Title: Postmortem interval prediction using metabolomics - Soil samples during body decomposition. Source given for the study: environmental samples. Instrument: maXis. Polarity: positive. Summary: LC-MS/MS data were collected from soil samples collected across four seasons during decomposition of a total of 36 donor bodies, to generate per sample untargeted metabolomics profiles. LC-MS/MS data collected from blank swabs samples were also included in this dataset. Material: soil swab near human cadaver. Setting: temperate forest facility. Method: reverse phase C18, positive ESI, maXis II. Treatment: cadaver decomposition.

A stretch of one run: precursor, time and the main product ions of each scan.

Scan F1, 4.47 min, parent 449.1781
    mass 123.056 | i 54
    mass 189.091 | i 44
    mass 199.061 | i 42
    mass 205.122 | i 54
    mass 233.131 | i 38
    mass 238.219 | i 42
    mass 240.129 | i 40
    mass 255.201 | i 47
    mass 261.088 | i 39
    mass 261.115 | i 41
    mass 262.117 | i 45
    mass 265.098 | i 45
    mass 265.136 | i 41
    mass 283.102 | i 40
    mass 293.172 | i 47
    mass 299.126 | i 39
    mass 319.191 | i 35
    mass 326.237 | i 37
    mass 333.076 | i 61
    mass 333.113 | i 42
    mass 351.213 | i 78
    mass 353.143 | i 46
    mass 357.181 | i 36
    mass 357.295 | i 59
    mass 366.132 | i 53
    mass 369.174 | i 34
    mass 388.171 | i 35
    mass 393.196 | i 47
    mass 405.943 | i 53
    mass 419.180 | i 57
    mass 428.238 | i 36
    mass 433.231 | i 68
    mass 441.147 | i 40
    mass 446.330 | i 72
    mass 447.230 | i 126
    mass 449.179 | i 999

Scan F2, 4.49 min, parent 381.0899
    mass 125.049 | i 44
    mass 149.060 | i 65
    mass 177.132 | i 54
    mass 193.071 | i 68
    mass 201.092 | i 59
    mass 205.126 | i 46
    mass 222.145 | i 47
    mass 232.052 | i 49
    mass 233.047 | i 59
    mass 233.081 | i 248
    mass 234.088 | i 52
    mass 249.144 | i 21
    mass 253.102 | i 46
    mass 261.117 | i 73
    mass 261.134 | i 53
    mass 271.083 | i 52
    mass 281.165 | i 53
    mass 291.170 | i 38
    mass 295.012 | i 70
    mass 305.199 | i 25
    mass 321.261 | i 58
    mass 327.116 | i 48
    mass 331.179 | i 40
    mass 334.234 | i 29
    mass 343.190 | i 20
    mass 346.180 | i 44
    mass 363.242 | i 55
    mass 379.177 | i 85
    mass 379.207 | i 95
    mass 381.093 | i 999

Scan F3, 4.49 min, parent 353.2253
    mass 105.016 | i 49
    mass 137.057 | i 75
    mass 149.051 | i 81
    mass 158.925 | i 83
    mass 160.997 | i 53
    mass 189.043 | i 84
    mass 193.081 | i 74
    mass 209.119 | i 43
    mass 215.126 | i 87
    mass 223.072 | i 126
    mass 223.105 | i 80
    mass 251.108 | i 77
    mass 260.104 | i 87
    mass 291.123 | i 47
    mass 291.197 | i 56
    mass 295.070 | i 86
    mass 295.175 | i 50
    mass 295.196 | i 55
    mass 303.161 | i 49
    mass 313.096 | i 72
    mass 326.103 | i 62
    mass 335.178 | i 58
    mass 335.226 | i 72
    mass 336.221 | i 47
    mass 351.061 | i 25
    mass 351.210 | i 888
    mass 353.230 | i 999

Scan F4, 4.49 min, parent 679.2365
    mass 319.205 | i 21
    mass 337.101 | i 450
    mass 338.113 | i 126
    mass 365.134 | i 999
    mass 365.196 | i 23
    mass 366.088 | i 36
    mass 366.141 | i 219
    mass 367.107 | i 56
    mass 367.140 | i 61
    mass 367.194 | i 25
    mass 368.143 | i 21

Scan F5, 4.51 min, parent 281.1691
    mass 95.070 | i 135
    mass 110.084 | i 110
    mass 119.070 | i 223
    mass 135.099 | i 87
    mass 135.116 | i 130
    mass 139.086 | i 152
    mass 165.118 | i 138
    mass 167.105 | i 133
    mass 168.034 | i 212
    mass 180.921 | i 127
    mass 187.107 | i 138
    mass 193.152 | i 144
    mass 195.069 | i 102
    mass 208.042 | i 85
    mass 208.130 | i 104
    mass 211.121 | i 73
    mass 212.996 | i 48
    mass 247.256 | i 119
    mass 264.250 | i 113
    mass 265.239 | i 138
    mass 265.263 | i 116
    mass 281.170 | i 999

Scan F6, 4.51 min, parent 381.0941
    mass 163.070 | i 209
    mass 163.115 | i 107
    mass 169.081 | i 157
    mass 173.110 | i 148
    mass 191.042 | i 96
    mass 191.113 | i 186
    mass 201.095 | i 177
    mass 211.149 | i 163
    mass 217.034 | i 148
    mass 217.056 | i 200
    mass 233.014 | i 165
    mass 233.079 | i 456
    mass 249.111 | i 212
    mass 249.163 | i 119
    mass 250.946 | i 221
    mass 261.035 | i 151
    mass 262.130 | i 174
    mass 267.111 | i 105
    mass 273.028 | i 174
    mass 279.161 | i 145
    mass 291.108 | i 134
    mass 311.173 | i 163
    mass 321.132 | i 81
    mass 323.086 | i 151
    mass 329.170 | i 93
    mass 331.057 | i 99
    mass 335.221 | i 90
    mass 336.143 | i 84
    mass 357.203 | i 128
    mass 361.230 | i 122
    mass 362.226 | i 139
    mass 363.227 | i 174
    mass 365.228 | i 99
    mass 379.192 | i 433
    mass 379.218 | i 459
    mass 381.095 | i 999

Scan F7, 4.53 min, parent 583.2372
    mass 140.060 | i 31
    mass 143.081 | i 29
    mass 155.083 | i 35
    mass 159.113 | i 31
    mass 161.124 | i 25
    mass 201.125 | i 83
    mass 202.133 | i 54
    mass 210.041 | i 25
    mass 221.099 | i 29
    mass 261.115 | i 45
    mass 261.140 | i 40
    mass 267.160 | i 92
    mass 279.103 | i 32
    mass 283.124 | i 69
    mass 293.099 | i 27
    mass 311.227 | i 25
    mass 335.207 | i 25
    mass 337.102 | i 51
    mass 343.155 | i 74
    mass 345.121 | i 34
    mass 365.171 | i 32
    mass 403.170 | i 61
    mass 404.161 | i 28
    mass 404.185 | i 34
    mass 463.191 | i 218
    mass 464.199 | i 26
    mass 523.135 | i 25
    mass 523.215 | i 228
    mass 524.223 | i 37
    mass 525.131 | i 26
    mass 526.206 | i 27
    mass 545.354 | i 25
    mass 580.275 | i 25
    mass 580.309 | i 25
    mass 581.359 | i 77
    mass 583.234 | i 999

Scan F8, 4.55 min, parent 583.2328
    mass 99.049 | i 45
    mass 99.081 | i 39
    mass 101.019 | i 42
    mass 143.040 | i 50
    mass 143.075 | i 39
    mass 159.070 | i 42
    mass 159.115 | i 85
    mass 181.081 | i 38
    mass 201.129 | i 128
    mass 215.020 | i 37
    mass 249.030 | i 44
    mass 254.968 | i 37
    mass 261.123 | i 42
    mass 267.159 | i 79
    mass 270.100 | i 37
    mass 283.136 | i 98
    mass 303.125 | i 38
    mass 327.123 | i 50
    mass 327.153 | i 40
    mass 337.089 | i 56
    mass 337.121 | i 39
    mass 343.132 | i 63
    mass 365.135 | i 37
    mass 367.149 | i 41
    mass 375.189 | i 37
    mass 383.089 | i 37
    mass 394.235 | i 42
    mass 403.155 | i 73
    mass 463.187 | i 41
    mass 464.204 | i 48
    mass 523.210 | i 142
    mass 524.213 | i 95
    mass 581.185 | i 71
    mass 581.339 | i 45
    mass 581.365 | i 59
    mass 583.233 | i 999

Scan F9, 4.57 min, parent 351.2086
    mass 136.084 | i 314
    mass 136.122 | i 342
    mass 189.079 | i 295
    mass 195.094 | i 127
    mass 196.164 | i 61
    mass 209.121 | i 160
    mass 233.076 | i 188
    mass 265.123 | i 253
    mass 293.164 | i 169
    mass 294.966 | i 230
    mass 301.089 | i 352
    mass 309.174 | i 178
    mass 313.175 | i 178
    mass 315.166 | i 150
    mass 331.130 | i 239
    mass 333.127 | i 155
    mass 334.156 | i 131
    mass 336.189 | i 202
    mass 347.786 | i 169
    mass 349.171 | i 530
    mass 351.209 | i 999

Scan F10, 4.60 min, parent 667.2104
    mass 191.052 | i 21
    mass 337.105 | i 456
    mass 337.184 | i 35
    mass 338.110 | i 113
    mass 353.098 | i 999
    mass 353.223 | i 20
    mass 354.102 | i 167
    mass 355.107 | i 29

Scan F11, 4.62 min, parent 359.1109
    mass 105.028 | i 332
    mass 119.082 | i 129
    mass 121.099 | i 104
    mass 149.061 | i 728
    mass 150.040 | i 94
    mass 151.007 | i 175
    mass 163.036 | i 127
    mass 163.077 | i 560
    mass 165.088 | i 89
    mass 167.104 | i 129
    mass 173.116 | i 140
    mass 187.097 | i 86
    mass 193.048 | i 999
    mass 194.011 | i 66
    mass 194.049 | i 183
    mass 209.080 | i 160
    mass 209.107 | i 205
    mass 213.104 | i 185
    mass 231.034 | i 56
    mass 231.092 | i 56
    mass 245.066 | i 51
    mass 245.138 | i 99
    mass 256.077 | i 74
    mass 279.151 | i 89
    mass 293.875 | i 177
    mass 313.178 | i 160
    mass 341.161 | i 68
    mass 341.242 | i 112
    mass 357.194 | i 86

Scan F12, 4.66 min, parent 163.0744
    mass 105.034 | i 312
    mass 163.078 | i 999
